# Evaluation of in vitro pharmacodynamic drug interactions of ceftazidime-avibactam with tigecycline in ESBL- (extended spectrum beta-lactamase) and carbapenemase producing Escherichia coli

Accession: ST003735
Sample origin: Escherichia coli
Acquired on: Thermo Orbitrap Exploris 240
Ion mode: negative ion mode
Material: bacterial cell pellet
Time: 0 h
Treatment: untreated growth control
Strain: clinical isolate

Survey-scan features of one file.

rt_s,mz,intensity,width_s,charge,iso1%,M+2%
366,78.919,2.6e5,2,-,-,-
366,176.826,1.0e5,3,-,-,-
368,170.833,1.8e6,4,-,-,-
368,80.917,4.6e5,2,-,-,-
368,168.836,1.3e6,5,-,-,-
368,224.763,3.9e5,6,-,-,-
368,243.800,3.5e5,6,1,10,37
368,239.805,3.2e5,6,-,-,-
368,220.767,2.1e5,6,-,-,-
368,244.965,8.7e4,64,-,-,-
368,226.761,8.2e4,6,-,-,-
369,218.778,6.5e5,6,1,13,44
369,222.765,5.4e5,6,-,-,-
369,78.919,4.8e5,3,-,-,-
369,163.897,1.1e5,6,-,-,-
369,61.018,2.2e6,4,-,-,-
369,260.731,1.0e6,5,1,7,62
369,258.733,9.5e5,5,-,-,-
369,256.735,4.0e5,5,-,-,-
369,264.726,2.1e5,4,-,-,-
369,304.680,1.8e5,4,-,-,-
369,302.683,1.4e5,4,-,-,-
369,306.678,1.3e5,4,-,-,-
369,165.895,1.2e5,6,-,-,-
369,287.750,9.9e4,4,-,-,-
369,285.752,9.6e4,4,-,-,-
369,167.852,7.8e4,7,-,-,-
370,141.017,2.0e6,2,-,-,-
370,212.786,1.2e6,6,-,-,-
370,241.802,4.7e5,6,-,-,-
370,169.850,1.2e5,6,-,-,-
370,337.868,8.2e4,6,-,-,-
371,178.816,7.2e5,9,-,-,-
371,176.818,5.5e5,9,-,-,-
371,333.872,2.6e5,6,-,-,-
371,335.869,2.0e5,6,-,-,-
371,331.874,1.4e5,6,-,-,-
371,61.018,2.0e6,6,-,-,-
371,180.813,2.5e5,9,-,-,-
371,282.085,1.3e5,7,1,16,-
373,141.017,1.8e6,4,-,-,-
374,356.172,1.8e5,15,-,-,-
374,291.099,1.4e5,6,1,17,-
374,281.911,1.2e5,9,-,-,-
374,325.091,9.4e4,8,-,-,-
375,236.061,5.6e5,14,-,-,-
375,217.119,1.1e5,9,-,-,-
375,255.009,1.0e5,13,-,-,-
376,148.044,1.6e6,10,1,6,5
376,289.922,8.8e5,9,1,9,49
376,287.925,6.7e5,9,-,-,-
376,239.035,4.0e5,16,-,-,-
376,331.105,2.9e5,8,-,-,-
376,176.826,2.7e5,9,-,-,-
376,252.035,2.4e5,13,-,-,-
376,134.866,2.2e5,11,-,-,-
376,296.069,1.9e5,13,-,-,-
376,293.917,1.8e5,9,-,-,-
376,347.079,1.6e5,9,-,-,-
376,283.908,1.4e5,9,-,-,-
376,162.940,9.2e4,28,-,-,-
376,235.954,8.9e4,14,-,-,-
376,346.027,8.7e4,11,-,-,-
376,285.905,7.7e4,7,-,-,-
376,355.188,7.5e4,12,-,-,-
376,132.868,7.3e5,9,-,-,-
376,153.054,4.5e5,11,-,-,-
376,172.832,3.2e5,16,-,-,-
376,153.061,1.8e5,10,1,16,42
376,312.047,1.4e5,14,-,-,-
376,179.038,1.1e5,19,-,-,-
376,230.047,1.0e5,13,-,-,-
376,391.114,7.8e4,9,-,-,-
377,156.054,4.6e5,11,-,-,-
377,134.865,3.4e5,11,-,-,-
377,136.863,1.8e5,6,-,-,-
377,212.016,1.5e5,11,-,-,-
377,105.051,1.1e5,9,-,-,-
378,73.030,4.7e5,9,-,-,-
378,254.080,2.6e5,6,1,11,32
378,156.991,5.5e5,17,-,-,-
378,154.061,1.1e5,11,-,-,-
378,303.081,7.8e4,6,-,-,-
379,353.968,2.2e5,6,1,14,56
379,437.215,2.0e5,5,1,21,-
379,168.836,2.3e6,11,-,-,-
379,61.018,2.3e6,4,-,-,-
379,351.971,1.8e5,6,1,8,-
379,88.040,1.2e5,11,-,-,-
380,73.030,5.1e5,3,-,-,-
381,61.018,2.1e6,2,-,-,-
381,195.855,8.6e5,16,-,-,-
381,89.024,7.2e5,10,-,-,-
382,61.018,2.0e6,2,-,-,-
383,179.038,8.5e4,4,-,-,-
385,61.018,2.1e6,8,-,-,-
385,132.868,4.8e5,8,-,-,-
385,252.147,7.4e4,7,-,-,-
386,174.829,1.1e6,31,-,-,-
386,141.017,2.1e6,16,-,-,-
386,198.853,8.1e4,21,-,-,-
387,195.855,1.1e6,16,-,-,-
387,174.827,3.7e5,36,1,22,97
387,199.851,2.1e5,19,-,-,-
388,156.991,6.0e5,12,-,-,-
388,197.852,1.3e6,27,-,-,-
388,199.849,3.4e5,26,1,16,69
389,73.030,5.0e5,4,-,-,-
390,171.834,2.7e5,3,-,-,-
390,136.863,1.1e5,13,-,-,-
391,146.966,1.9e6,4,-,-,-
391,89.024,5.5e5,12,-,-,-
391,132.868,4.6e5,6,-,-,-
391,187.109,1.0e5,7,1,13,-
393,186.062,8.1e4,6,-,-,-
394,61.018,2.1e6,3,-,-,-
394,160.062,1.1e5,6,-,-,-
395,217.119,7.1e4,8,-,-,-
396,61.018,2.1e6,6,-,-,-
396,146.966,1.9e6,4,-,-,-
396,73.030,6.0e5,8,-,-,-
399,61.018,2.1e6,3,-,-,-
399,121.089,4.3e5,10,-,-,-
399,146.966,1.8e6,4,-,-,-
399,156.991,5.6e5,8,-,-,-
399,179.038,8.3e4,19,-,-,-
400,61.018,2.0e6,3,-,-,-
401,116.072,3.2e5,5,-,-,-
402,61.018,2.0e6,2,-,-,-
402,136.863,1.1e5,4,-,-,-
403,171.834,1.4e5,13,-,-,-
403,121.089,1.3e6,4,-,-,-
404,136.863,1.0e5,3,-,-,-
404,89.024,4.5e5,4,-,-,-
405,146.966,1.6e6,4,-,-,-
405,288.193,4.4e5,7,1,15,-
406,60.018,1.1e5,3,-,-,-
406,304.097,7.7e4,11,-,-,-
406,264.148,2.9e5,6,1,14,37
406,291.168,2.2e5,7,1,13,-
408,61.018,2.0e6,2,-,-,-
408,61.018,2.0e6,3,-,-,-
408,73.030,6.7e5,9,-,-,-
409,156.991,4.4e5,4,-,-,-
409,61.018,2.0e6,3,-,-,-
409,120.085,2.7e5,4,-,-,-
410,146.966,1.9e6,12,-,-,-
410,213.125,7.3e5,6,1,11,-
411,73.030,7.0e5,3,-,-,-
411,121.086,7.3e4,5,-,-,-
412,121.030,4.8e5,4,1,6,-
414,120.085,4.2e5,4,-,-,-
414,179.047,7.6e4,13,-,-,-
414,132.868,3.7e5,4,-,-,-
414,198.075,1.2e5,14,1,11,-
414,179.038,1.0e5,14,-,-,-
414,121.086,9.7e4,6,-,-,-
414,199.073,8.1e4,7,-,-,-
415,203.092,3.2e5,14,-,-,-
415,121.107,7.7e4,5,-,-,-
416,356.172,1.7e5,16,1,19,-
416,61.018,2.1e6,3,-,-,-
416,132.868,4.6e5,7,-,-,-
416,219.066,1.3e5,13,-,-,-
417,134.895,7.8e5,17,-,-,-
417,136.892,2.2e5,17,-,-,-
417,194.906,1.9e5,14,-,-,-
417,143.035,1.4e5,2,-,-,-
417,116.929,9.9e4,21,-,-,-
417,135.895,9.1e4,15,-,-,-
417,86.000,7.4e4,84,-,-,-
418,73.030,7.1e5,6,-,-,-
418,119.947,1.7e5,54,-,-,-
419,127.001,1.8e5,89,-,-,-
419,61.018,1.9e6,2,-,-,-
419,155.002,3.1e5,31,-,-,-
419,171.834,8.1e4,7,-,-,-
421,73.030,7.2e5,7,-,-,-
421,209.949,3.8e5,4,1,11,17
421,167.837,1.8e5,4,-,-,-
421,169.834,1.7e5,3,-,-,-
421,190.859,1.5e5,6,-,-,-
421,192.856,8.6e4,7,-,-,-
421,171.832,8.0e4,3,-,-,-
421,171.066,4.4e5,3,1,7,-
421,103.040,1.9e5,4,-,-,-
421,313.931,8.8e4,4,-,-,-
421,235.954,8.5e4,26,-,-,-
421,288.909,7.2e4,4,-,-,-
422,208.935,3.2e5,7,-,-,-
422,165.838,2.4e5,6,-,-,-
422,286.912,1.8e5,4,-,-,-
422,210.932,1.4e5,12,-,-,-
422,232.925,1.0e5,4,-,-,-
423,163.841,2.6e5,5,-,-,-
423,291.099,1.0e5,4,1,11,-
423,137.105,4.8e5,4,-,-,-
423,158.939,8.8e4,54,-,-,-
423,61.989,8.2e4,6,-,-,-
424,176.826,3.2e5,3,-,-,-
424,61.018,2.1e6,3,-,-,-
424,318.157,1.0e5,4,1,23,-
425,187.010,8.5e4,22,1,21,24
426,61.018,2.1e6,2,-,-,-
426,119.073,1.5e6,3,-,-,-
426,156.991,8.2e5,3,-,-,-
427,89.024,4.3e5,3,-,-,-
428,179.038,1.1e5,14,-,-,-
430,156.991,8.5e5,4,1,7,-
431,61.018,2.1e6,5,-,-,-
431,201.076,1.8e5,11,-,-,-
431,196.059,1.0e5,11,1,13,-
431,267.146,9.3e4,6,-,-,-
432,146.966,1.2e6,8,-,-,-
432,137.105,5.6e5,24,-,-,-
432,73.030,4.1e5,3,-,-,-
432,261.085,1.2e5,11,-,-,-
433,146.966,1.1e6,4,-,-,-
433,132.868,5.1e5,4,-,-,-
433,247.923,2.2e5,10,1,8,-
433,236.971,8.9e4,18,-,-,-
433,244.965,8.5e4,14,-,-,-
433,256.068,7.7e4,11,-,-,-
433,258.933,7.7e4,11,-,-,-
433,171.834,3.7e5,9,-,-,-
433,217.050,9.9e4,11,-,-,-
434,254.937,4.2e5,10,1,7,39
434,252.940,3.7e5,9,-,-,-
434,203.023,3.3e5,20,-,-,-
434,249.920,2.6e5,10,-,-,-
434,277.120,1.7e5,6,1,16,-
434,199.073,9.7e4,6,-,-,-
434,118.070,1.6e5,11,-,-,-
434,242.967,1.2e5,15,-,-,-
434,201.848,1.1e5,16,-,-,-
434,61.989,7.3e4,7,-,-,-
435,195.855,5.3e5,16,-,-,-
435,235.974,4.1e5,17,-,-,-
435,240.970,2.0e5,16,-,-,-
435,218.007,1.2e5,19,-,-,-
435,283.029,1.1e5,16,-,-,-
435,251.918,1.0e5,10,-,-,-
435,179.038,9.4e4,7,-,-,-
435,277.062,7.3e4,9,-,-,-
436,156.991,1.0e6,9,-,-,-
436,197.852,6.3e5,16,-,-,-
436,162.839,3.9e5,4,-,-,-
436,234.976,2.1e5,17,-,-,-
436,199.849,1.6e5,15,-,-,-
436,142.020,1.3e5,21,-,-,-
436,173.831,5.0e5,7,-,-,-
437,61.018,2.2e6,9,-,-,-
437,247.944,2.7e5,8,-,-,-
437,242.927,1.5e5,10,-,-,-
437,514.673,1.1e5,19,2,49,-
438,217.003,1.9e6,19,-,-,-
438,202.026,3.0e5,17,-,-,-
438,261.892,1.8e5,6,-,-,-
438,249.941,1.7e5,9,-,-,-
438,365.896,1.6e5,3,-,-,-
438,263.890,1.5e5,6,-,-,-
438,367.893,1.1e5,4,-,-,-
438,244.924,9.3e4,6,-,-,-
438,297.869,8.9e4,6,-,-,-
438,299.866,8.6e4,6,-,-,-
438,199.805,1.6e6,4,-,-,-
438,134.865,4.2e5,27,-,-,-
438,201.802,2.9e5,4,-,-,-
438,187.861,1.7e5,6,-,-,-
438,193.816,1.7e5,4,-,-,-
438,189.858,1.1e5,6,-,-,-
438,158.989,9.3e4,16,-,-,-
438,198.809,7.9e4,5,-,-,-
439,132.868,8.3e5,10,-,-,-
439,153.869,5.8e5,4,-,-,-
439,155.866,4.0e5,4,-,-,-
439,192.857,1.6e5,4,-,-,-
439,171.066,9.6e4,8,-,-,-
439,176.826,1.5e6,6,-,-,-
439,134.895,1.4e6,4,-,-,-
439,164.836,9.6e5,14,-,-,-
439,136.892,4.9e5,17,-,-,-
439,229.083,3.4e5,7,-,-,-
439,175.828,3.1e5,6,-,-,-
439,329.153,2.9e5,4,-,-,-
439,134.866,2.8e5,7,-,-,-
439,190.859,2.7e5,4,-,-,-
439,136.863,2.0e5,27,-,-,-
439,135.895,1.7e5,17,-,-,-
439,178.823,1.4e5,6,-,-,-
439,159.905,1.3e5,3,-,-,-
439,331.150,9.9e4,4,-,-,-
439,243.028,7.1e4,4,-,-,-
440,174.827,1.0e6,8,-,-,-
440,189.862,3.6e5,3,-,-,-
440,191.859,2.1e5,2,-,-,-
440,207.978,8.0e4,4,-,-,-
441,128.892,1.6e6,2,-,-,-
441,257.819,1.2e6,4,-,-,-
441,255.822,1.1e6,4,-,-,-
441,166.837,7.1e5,12,-,-,-
441,259.816,4.1e5,4,-,-,-
441,194.906,2.7e5,7,-,-,-
441,169.834,1.8e5,6,-,-,-
441,169.832,1.7e5,4,-,-,-
441,219.845,1.6e5,4,-,-,-
441,206.975,1.2e5,4,-,-,-
441,193.854,1.1e5,3,-,-,-
441,212.996,1.1e5,6,-,-,-
441,256.822,9.6e4,4,-,-,-
441,221.843,8.4e4,6,-,-,-
441,214.993,7.2e4,6,-,-,-
441,213.880,7.2e4,6,-,-,-
441,166.835,1.1e6,10,-,-,-
441,132.886,1.0e6,2,-,-,-
441,168.832,6.7e5,5,-,-,-
441,186.925,3.7e5,4,-,-,-
441,170.830,1.8e5,6,-,-,-
441,258.819,7.5e4,4,-,-,-
442,159.906,1.4e6,6,1,8,10
442,134.895,1.2e6,5,-,-,-
442,179.956,1.8e5,6,-,-,-
442,181.953,7.3e4,7,-,-,-
443,92.928,7.4e5,4,-,-,-
444,61.018,1.8e6,6,-,-,-
444,60.017,2.3e6,3,-,-,-
445,132.887,1.4e6,7,1,9,12
446,152.937,2.8e5,31,1,18,87
446,167.835,1.6e6,8,-,-,-
446,144.870,1.8e5,19,-,-,-
447,330.919,1.3e6,16,1,24,43
447,94.925,9.1e5,8,-,-,-
447,233.924,8.2e4,15,-,-,-
448,168.832,2.9e5,11,-,-,-
448,288.909,2.1e5,19,-,-,-
448,380.906,1.3e5,14,-,-,-
448,277.931,1.1e5,14,-,-,-
448,299.972,8.7e4,17,-,-,-
448,404.942,8.5e4,13,1,39,-
448,167.835,1.4e6,7,-,-,-
448,276.932,5.6e5,15,-,-,-
448,314.906,4.1e5,16,-,-,-
448,329.923,3.3e5,14,-,-,-
448,300.968,3.2e5,18,-,-,-
448,336.899,2.4e5,16,1,20,-
448,275.935,1.5e5,15,-,-,-
448,259.921,1.3e5,14,-,-,-
448,206.049,1.0e5,4,-,-,-
448,260.918,7.6e4,14,-,-,-
448,379.910,7.3e4,13,-,-,-
449,210.932,1.1e6,19,-,-,-
449,258.921,6.7e5,15,-,-,-
449,161.842,3.8e5,29,-,-,-
449,215.033,3.7e5,13,1,11,-
449,159.845,3.5e5,28,-,-,-
449,311.912,2.4e5,16,-,-,-
449,257.925,1.9e5,14,-,-,-
449,96.922,1.6e5,15,-,-,-
449,328.959,9.8e4,9,-,-,-
449,280.938,9.7e4,15,-,-,-
449,440.993,9.2e4,16,1,37,-
449,251.981,8.8e4,11,-,-,-
449,434.893,8.7e4,13,-,-,-
449,172.958,8.0e5,14,-,-,-
449,254.939,2.3e5,14,-,-,-
449,253.942,1.0e5,13,-,-,-
449,236.928,9.2e4,12,-,-,-
449,360.935,8.4e4,16,-,-,-
449,166.054,7.4e4,13,-,-,-
450,293.176,1.3e6,14,1,16,-
450,250.982,8.2e5,11,1,4,41
450,286.912,5.1e5,19,-,-,-
450,176.826,4.9e5,6,-,-,-
450,278.975,3.6e5,14,-,-,-
450,209.934,2.4e5,20,-,-,-
450,241.031,2.0e5,9,-,-,-
450,196.994,1.9e5,13,-,-,-
450,166.984,1.7e5,14,-,-,-
450,222.991,1.6e5,11,-,-,-
450,174.964,1.6e5,8,-,-,-
450,241.001,1.5e5,13,-,-,-
450,222.968,1.5e5,16,-,-,-
450,236.106,1.2e5,13,-,-,-
450,173.958,9.1e4,14,-,-,-
450,356.916,8.9e4,13,-,-,-
450,302.928,8.7e4,12,-,-,-
451,160.842,2.1e6,6,-,-,-
451,198.954,1.8e6,14,-,-,-
451,92.928,1.6e6,15,-,-,-
451,314.958,1.3e6,6,-,-,-
451,94.925,1.0e6,4,-,-,-
451,276.978,9.6e5,13,-,-,-
451,312.909,9.5e5,16,1,23,-
451,316.955,7.9e5,7,1,4,-
451,280.010,7.9e5,11,1,13,77
451,252.942,6.1e5,14,-,-,-
451,232.925,5.2e5,16,-,-,-
451,197.958,4.0e5,13,-,-,-
451,220.971,3.8e5,14,-,-,-
451,173.831,3.5e5,13,-,-,-
